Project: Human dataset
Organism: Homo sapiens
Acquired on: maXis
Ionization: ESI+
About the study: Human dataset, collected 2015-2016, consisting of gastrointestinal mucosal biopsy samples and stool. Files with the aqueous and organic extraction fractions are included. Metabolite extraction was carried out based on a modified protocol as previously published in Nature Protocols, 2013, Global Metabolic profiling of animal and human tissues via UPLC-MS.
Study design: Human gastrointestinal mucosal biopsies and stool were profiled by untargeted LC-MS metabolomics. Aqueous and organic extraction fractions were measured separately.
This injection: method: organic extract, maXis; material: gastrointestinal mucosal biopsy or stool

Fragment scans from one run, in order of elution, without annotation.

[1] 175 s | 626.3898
102.069 14
124.082 6
133.089 28
144.078 8
177.114 8
394.978 4
477.006 4
478.999 5
541.018 10
542.021 5
622.039 7
623.044 100
624.046 30

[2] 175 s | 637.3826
133.068 18
133.088 100
136.084 11
144.079 50
166.094 46
170.980 12
175.102 19
175.128 13
177.114 51
177.789 12
185.086 14
188.109 15
189.117 14
196.091 12
208.148 12
221.112 14
221.148 30
243.057 12
256.135 13
295.159 14
309.169 14
323.210 13
331.182 18
339.186 14
353.161 12
369.195 19
387.208 13
435.231 12

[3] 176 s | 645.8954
50.026 11
102.068 51
122.064 11
124.082 25
133.088 100
134.092 14
144.078 26
146.095 34
152.064 13
155.103 35
166.093 33
168.106 15
175.100 16
177.114 83
179.106 17
195.112 15
221.141 20
269.144 11
278.107 11
298.043 11
316.155 12
337.157 11
343.174 14
343.227 10
353.215 14
551.315 12
568.319 10
644.029 11

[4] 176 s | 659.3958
102.071 15
110.070 15
124.083 15
133.087 100
134.090 20
142.042 15
144.079 81
166.091 45
177.115 90
181.086 16
184.080 15
221.140 26
287.152 16
295.154 19
309.170 16
311.187 16
339.211 26
359.108 18
405.014 19
407.205 13
408.156 14
419.116 17
419.232 15
437.253 14
578.300 18
613.361 15
656.395 14
657.369 17

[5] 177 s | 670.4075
44.994 18
91.058 19
102.070 38
129.102 27
129.117 26
133.086 100
134.105 21
177.114 34
183.066 34
190.962 19
219.121 19
270.054 20
281.098 19
298.211 20
306.171 21
309.171 51
343.130 19
352.099 18
356.144 18
383.200 32
385.183 22
423.141 23
427.178 21
443.188 22
488.194 19
622.031 20
649.008 18
668.378 21

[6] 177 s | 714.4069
102.066 8
113.058 6
124.081 14
129.101 9
131.070 5
133.086 33
134.092 7
144.077 10
146.095 6
155.100 13
159.104 5
166.090 9
175.097 8
177.114 26
178.116 4
183.074 6
188.125 4
210.114 5
213.089 5
217.134 5
221.142 9
250.118 4
255.127 4
309.167 5
356.187 6
369.194 7
711.396 6
714.408 100

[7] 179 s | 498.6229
102.068 34
124.081 18
128.965 18
131.071 24
133.085 100
139.052 16
144.074 17
146.094 33
166.090 26
167.088 18
168.110 17
174.069 19
177.112 61
181.091 23
182.063 16
188.104 36
189.044 22
197.066 16
203.026 32
211.062 21
218.101 16
221.140 21
251.121 22
255.131 22
277.092 21
309.137 19
317.063 17
365.187 17

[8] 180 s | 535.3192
102.066 29
117.090 7
124.081 26
131.069 6
133.086 100
134.088 10
139.051 5
144.076 17
146.093 14
155.098 15
159.104 5
166.089 5
168.105 5
173.127 5
174.071 5
177.112 29
178.111 6
196.083 4
218.100 6
221.137 12
222.145 4
233.071 4
235.093 4
287.144 6
325.162 6
437.238 6
481.257 7

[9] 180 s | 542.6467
102.066 42
113.057 17
124.079 29
131.071 21
133.087 100
134.091 13
144.077 65
145.080 13
146.093 53
157.083 14
165.908 12
166.088 39
177.113 89
188.100 18
221.138 19
237.078 15
265.159 18
325.160 20
325.194 16
327.181 13
393.203 14
394.218 16
437.237 22
481.262 22
516.297 18
525.290 30
540.628 16
540.952 21

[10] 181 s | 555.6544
102.066 30
120.080 12
124.081 20
131.069 10
133.086 100
134.089 21
144.076 54
146.095 39
147.035 13
157.020 10
160.044 11
166.088 32
168.106 15
177.111 82
178.115 26
178.999 11
182.058 14
184.073 11
188.100 13
221.139 31
249.118 11
265.164 11
305.159 10
325.160 20
349.180 22
437.232 12
481.261 14
525.286 20

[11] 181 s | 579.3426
102.066 58
113.058 8
117.088 4
124.079 27
131.069 6
133.085 100
134.087 11
135.100 6
144.077 17
146.092 16
152.058 5
155.098 13
157.083 6
159.102 4
166.092 11
168.106 7
174.073 5
175.093 8
177.110 27
178.116 4
188.104 6
199.123 8
210.117 7
221.138 14
233.068 5
283.176 5
435.224 6
525.286 5

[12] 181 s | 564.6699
89.058 9
102.066 56
124.080 35
133.084 100
135.115 9
139.003 10
143.116 9
144.075 31
146.093 33
155.097 27
166.088 20
177.110 83
184.074 18
188.099 17
199.120 13
205.079 10
209.074 10
221.140 14
222.139 9
240.112 11
263.145 11
265.141 10
265.164 10
297.055 9
321.172 9
325.160 10
331.166 14
471.521 9

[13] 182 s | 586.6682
102.066 24
116.069 8
117.089 13
124.080 21
131.068 11
133.085 100
134.087 12
144.076 26
146.093 12
152.060 9
155.097 9
166.088 27
175.097 8
177.111 69
188.104 13
210.117 10
221.136 19
233.066 9
254.142 10
285.056 9
305.158 10
365.149 10
393.209 17
437.233 8
481.256 18
569.314 10
584.645 16
584.984 8

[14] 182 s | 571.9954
102.065 18
111.069 10
129.075 11
133.085 100
140.112 10
144.074 53
146.092 19
166.089 32
177.111 40
184.074 12
188.104 11
221.136 12
241.082 10
251.132 12
254.143 10
262.198 10
296.155 11
297.171 11
309.073 11
319.114 16
325.163 14
353.196 10
393.194 11
437.230 10
481.256 13
569.317 17
569.974 12
570.310 16

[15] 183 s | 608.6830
102.065 52
111.069 21
124.077 32
131.056 29
133.082 100
134.066 12
144.072 23
145.082 14
155.094 41
159.098 14
166.083 18
174.068 24
177.108 47
188.097 13
221.138 36
232.123 18
254.136 20
311.168 22
320.171 12
323.128 14
344.151 17
350.687 13
353.686 12
359.196 13
408.982 13
417.025 12
439.245 17
586.958 13

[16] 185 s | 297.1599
114.088 12
115.075 11
123.079 12
124.984 15
133.063 16
137.060 11
148.962 12
151.997 13
165.094 11
171.113 19
177.135 13
179.990 37
181.077 31
181.990 18
185.009 11
195.065 11
207.986 77
208.991 11
209.981 17
216.124 12
225.994 30
236.140 15
237.284 11
237.994 100
238.145 12
238.999 35
239.991 26
256.013 27

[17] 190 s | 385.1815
81.984 25
105.067 37
114.091 100
115.054 30
123.079 40
132.099 55
133.106 37
135.914 25
144.980 27
163.085 27
169.085 32
177.065 30
177.131 28
177.976 25
178.071 30
180.093 25
181.084 27
197.112 54
210.154 34
213.192 28
224.990 25
225.145 28
265.064 25
267.149 34
275.123 69
285.186 28
302.003 30
383.248 30

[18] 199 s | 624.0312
477.987 6
540.004 12
558.014 4
622.028 100

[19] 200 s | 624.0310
477.988 5
540.004 13
558.014 5
622.028 100

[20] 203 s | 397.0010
115.958 11
122.035 7
142.065 6
168.053 8
169.063 17
170.063 7
173.010 6
179.013 10
184.049 7
186.972 7
193.088 6
195.108 6
204.032 43
205.036 21
206.029 19
208.046 7
211.067 6
220.027 100
221.031 20
222.024 14
225.124 6
236.924 6
254.029 6
265.922 7
267.995 18
284.056 7
286.968 6
331.058 6

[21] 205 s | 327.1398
105.067 16
108.088 13
109.024 14
123.042 22
123.080 14
125.091 13
131.006 13
131.047 16
133.060 13
139.072 16
141.024 12
159.111 13
165.036 13
179.094 12
183.063 17
194.071 14
195.063 14
197.072 17
199.028 13
211.986 14
221.108 24
223.091 14
237.129 100
238.129 15
242.234 13
243.056 17
255.127 24
285.179 13

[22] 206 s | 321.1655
91.053 10
103.055 8
105.070 12
106.070 8
107.083 32
133.063 95
134.071 8
134.930 7
139.009 10
145.031 17
151.074 30
153.022 6
167.035 7
180.010 8
189.021 91
190.025 8
193.078 6
195.152 6
207.031 100
208.034 7
209.115 7
212.079 8
225.043 63
226.045 9
229.042 6
243.051 44
305.193 10
321.164 9

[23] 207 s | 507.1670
103.052 5
123.079 6
133.064 85
134.068 12
145.032 11
189.021 100
207.033 74
208.035 7
208.123 7
225.042 78
243.052 53
244.056 6
282.069 26
283.072 11
286.059 5
296.049 6
297.054 5
298.064 6
300.078 8
301.086 5
328.076 9
339.088 17
340.093 6
357.100 37
358.104 7
372.062 12
373.069 11
375.110 36

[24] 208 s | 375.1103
105.066 21
115.075 12
119.082 14
133.064 100
145.035 14
151.079 18
163.133 13
173.007 12
173.117 14
179.084 13
181.073 12
181.145 12
182.086 14
189.020 47
190.027 34
191.145 16
195.067 13
197.073 13
207.032 66
225.042 56
227.174 13
243.054 25
261.005 12
265.133 21
298.119 12
300.150 12
306.075 12
331.223 17

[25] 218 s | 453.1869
112.999 11
133.067 14
137.005 12
138.068 14
139.020 12
146.087 14
149.099 11
164.140 11
169.125 13
177.062 12
180.956 14
183.031 11
197.084 11
203.022 13
226.187 12
243.173 15
253.899 12
261.040 12
271.068 11
287.060 13
293.159 12
310.147 12
326.071 12
339.213 11
341.233 15
343.101 14
390.111 13
453.186 100

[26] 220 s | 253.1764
97.986 17
99.042 9
102.951 9
103.053 9
105.993 8
109.101 9
110.035 11
122.108 9
130.071 9
133.035 10
133.063 10
133.976 14
134.105 8
136.074 10
137.103 9
139.076 9
140.987 9
145.097 9
149.136 11
151.110 9
152.146 9
153.057 10
160.048 9
173.044 10
176.145 9
193.136 9
206.018 10
253.175 100

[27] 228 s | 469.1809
56.079 11
127.075 11
132.931 13
133.065 30
153.099 14
160.093 12
165.089 11
172.994 14
184.076 15
193.954 13
202.009 12
209.085 12
229.129 11
235.125 15
248.997 12
251.056 20
253.079 11
258.292 11
279.930 11
297.107 14
298.173 12
308.874 11
319.112 38
367.752 12
385.031 12
417.078 12
467.162 32
469.181 100

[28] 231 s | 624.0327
477.988 5
540.005 13
558.015 5
622.029 100

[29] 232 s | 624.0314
477.988 4
540.004 12
622.028 100

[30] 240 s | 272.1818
95.085 5
107.084 9
109.100 33
111.078 14
119.082 6
123.078 10
123.115 5
125.095 9
133.097 11
135.079 11
135.114 7
136.080 5
137.094 22
139.073 27
149.130 38
150.134 6
151.112 6
151.147 33
153.089 10
167.140 31
168.144 4
173.128 4
175.145 5
191.138 17
193.156 10
195.135 100
196.137 17
199.093 5

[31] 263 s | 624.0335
477.988 5
540.005 13
558.014 5
622.029 100

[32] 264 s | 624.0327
477.987 5
540.005 13
558.014 5
622.029 100

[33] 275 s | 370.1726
107.029 74
117.073 76
127.991 71
133.992 69
147.113 67
149.088 72
149.991 65
151.067 67
151.150 67
175.145 100
182.999 73
207.112 84
209.053 93
229.926 95
242.188 67
247.931 100
248.917 67
249.968 74
265.987 79
271.932 69
290.006 68
290.918 88
307.984 78
312.170 75
327.957 68
332.938 69
338.021 67
355.959 74

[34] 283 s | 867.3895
209.008 5
376.221 4
437.191 100
438.198 13
438.295 4
439.204 8
453.184 30
454.188 5
455.186 4
541.279 4
605.545 5
606.548 6

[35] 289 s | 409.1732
94.077 7
124.004 4
125.000 5
127.087 5
140.072 5
151.032 5
165.096 4
175.979 5
177.083 5
181.105 6
184.069 8
191.048 4
217.067 5
227.049 5
233.121 5
233.161 5
239.225 5
247.125 5
249.145 5
259.063 5
260.068 4
267.913 4
293.139 4
298.033 6
364.162 5
375.207 5
379.133 4
409.173 100

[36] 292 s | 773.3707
175.013 9
231.075 5
275.065 7
331.127 100
332.130 15
387.189 71
388.192 14

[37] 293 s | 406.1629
108.104 5
124.050 5
129.068 9
140.038 5
175.013 80
176.017 26
184.071 8
190.978 6
193.023 7
196.910 6
210.960 5
227.043 6
227.086 5
231.074 25
243.078 6
261.096 6
275.065 21
279.064 5
279.998 5
303.114 6
313.891 6
320.982 5
331.126 100
332.130 32
333.133 5
343.090 9
387.190 18
388.197 6

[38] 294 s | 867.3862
437.192 58
438.196 19
453.166 100
453.249 5
454.170 27
455.169 13
513.126 4

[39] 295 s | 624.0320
540.005 11
558.015 4
622.029 100

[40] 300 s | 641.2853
119.085 65
130.064 15
133.067 14
144.023 14
161.092 15
166.039 75
175.043 31
178.057 14
184.069 19
211.060 32
212.068 16
220.067 19
233.073 93
233.118 16
234.075 25
236.085 30
254.100 16
259.066 17
300.111 100
309.125 14
338.262 14
365.282 13
367.148 50
367.710 14
434.179 25
437.192 32
454.154 16
471.169 23

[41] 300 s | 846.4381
119.085 66
120.087 7
129.053 5
135.080 35
136.083 6
147.063 5
281.136 24
282.141 5
300.109 12
415.210 55
416.215 18
417.214 5
437.192 100
438.197 4

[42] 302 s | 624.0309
477.989 6
540.004 11
558.014 4
622.029 100

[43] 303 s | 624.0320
477.987 5
540.006 11
622.029 100

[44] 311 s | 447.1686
137.056 12
149.034 16
149.058 32
161.088 16
179.046 13
193.136 12
226.011 12
234.991 17
235.952 15
240.995 20
244.128 13
255.040 14
257.057 20
259.010 15
283.115 18
285.065 21
294.110 13
294.185 13
311.016 13
335.041 61
336.042 25
372.325 15
376.244 13
391.103 100
392.108 29
417.309 13
430.330 13
447.168 29

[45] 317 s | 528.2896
91.051 5
109.099 11
116.046 7
119.084 6
125.095 6
129.054 18
130.059 5
137.097 7
142.027 6
143.070 14
144.075 5
155.106 16
157.084 27
168.041 7
180.136 14
185.117 8
197.044 8
198.144 11
217.141 5
229.143 100
230.146 12
245.135 7
254.170 9
266.151 10
278.115 9
352.152 42
353.155 5
448.194 5

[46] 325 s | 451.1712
86.980 4
98.990 5
131.100 4
136.013 4
147.043 5
148.118 5
154.922 4
155.009 6
163.014 7
165.025 5
180.956 4
183.034 5
184.072 7
197.959 5
247.097 4
255.002 4
282.276 11
299.215 4
311.254 11
311.285 5
313.265 4
318.109 4
363.829 4
373.238 4
378.232 4
383.181 4
449.251 10
451.172 100

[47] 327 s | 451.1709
114.090 9
140.065 14
158.055 9
161.990 13
165.033 10
167.115 9
179.914 11
184.071 16
245.936 9
263.197 10
266.107 10
275.132 9
293.166 9
299.923 9
305.102 9
309.126 9
311.254 16
311.310 9
322.214 9
328.207 10
330.874 8
335.213 9
347.215 9
410.171 9
411.264 9
412.294 11
419.212 12
451.172 100

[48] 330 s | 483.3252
104.107 19
125.001 18
139.077 6
143.036 6
163.024 6
166.065 14
168.147 6
175.018 7
182.038 5
184.072 100
185.077 11
229.072 7
250.106 5
253.105 5
260.104 6
286.083 6
295.328 6
299.256 12
312.267 5
315.139 9
319.190 7
337.204 16
337.272 6
340.114 5
413.146 5
419.143 5
464.307 8
483.324 11

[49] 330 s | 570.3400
98.981 10
104.109 6
109.103 6
110.067 7
124.997 10
155.010 6
184.073 100
210.088 14
225.130 6
238.086 6
239.227 6
255.012 7
272.071 8
312.122 8
313.275 38
352.241 6
371.681 8
376.757 7
392.128 6
393.132 6
397.666 6
404.153 6
432.383 7
455.194 6
477.741 6
517.254 6
533.956 6
540.029 7

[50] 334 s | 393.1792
57.067 11
116.846 11
121.071 10
123.046 10
140.082 9
149.024 9
179.972 9
181.084 10
194.187 9
228.916 10
229.917 9
232.112 12
239.052 9
247.939 10
269.937 11
276.997 10
303.182 12
304.186 10
307.000 13
311.163 10
329.844 10
330.838 9
336.932 9
337.197 11
343.171 9
361.198 10
375.953 9
393.178 100

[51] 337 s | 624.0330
477.989 5
540.003 13
558.014 4
622.028 100
